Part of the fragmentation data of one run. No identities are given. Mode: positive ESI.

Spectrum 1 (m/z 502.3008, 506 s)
m/z | intensity
65.0336 | 40
76.0186 | 36
112.1115 | 39
125.0606 | 38
133.1017 | 50
141.8625 | 39
149.0954 | 43
153.1555 | 53
162.8717 | 38
184.8994 | 41
187.0560 | 41
197.0806 | 43
212.1197 | 77
244.1445 | 45
246.1442 | 72
312.0926 | 43
317.7561 | 42
324.2095 | 51
361.1772 | 71
368.1506 | 46
440.2812 | 100
470.3486 | 67
475.8062 | 67
480.9971 | 69

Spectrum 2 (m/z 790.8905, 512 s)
m/z | intensity
386.0774 | 100
387.0808 | 43
512.9816 | 5
663.9835 | 5
790.8881 | 15

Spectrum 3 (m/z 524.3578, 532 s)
m/z | intensity
86.0959 | 2
119.0845 | 1
124.9994 | 1
131.0849 | 1
161.1321 | 1
181.0253 | 1
333.2409 | 1
524.3574 | 100

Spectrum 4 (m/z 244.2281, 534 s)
m/z | intensity
148.0751 | 100
220.0299 | 15
225.0340 | 9
229.1005 | 23

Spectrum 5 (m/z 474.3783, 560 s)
m/z | intensity
236.1496 | 1
474.3776 | 100

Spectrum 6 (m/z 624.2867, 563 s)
m/z | intensity
156.1011 | 4
490.2892 | 6
508.2999 | 17
525.3157 | 18
526.3106 | 100
588.2655 | 5
606.2770 | 12
624.2855 | 38

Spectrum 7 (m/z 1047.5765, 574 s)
m/z | intensity
82.1130 | 4
296.2662 | 4
580.4927 | 4
773.4357 | 4
997.5433 | 19
1015.5471 | 100
1047.5818 | 20

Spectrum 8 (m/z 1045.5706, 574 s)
m/z | intensity
413.2911 | 4
771.4277 | 12
977.5334 | 7
995.5267 | 19
1013.5406 | 100
1045.5573 | 17

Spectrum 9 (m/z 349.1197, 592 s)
m/z | intensity
245.0801 | 5
259.0957 | 7
274.1192 | 100
275.1225 | 14
349.1190 | 99

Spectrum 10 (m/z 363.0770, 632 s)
m/z | intensity
348.0534 | 1
363.0770 | 100

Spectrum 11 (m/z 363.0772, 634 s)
m/z | intensity
348.0534 | 1
363.0769 | 100

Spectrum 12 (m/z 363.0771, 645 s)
m/z | intensity
331.2622 | 1
348.0529 | 1
363.0766 | 100

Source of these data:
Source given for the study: environmental samples
MS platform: LTQ Orbitrap Elite
Setting: coastal pier, diel sampling
Material: seawater dissolved organic matter
Method: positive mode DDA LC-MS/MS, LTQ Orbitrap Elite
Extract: PPL solid-phase extraction
Study: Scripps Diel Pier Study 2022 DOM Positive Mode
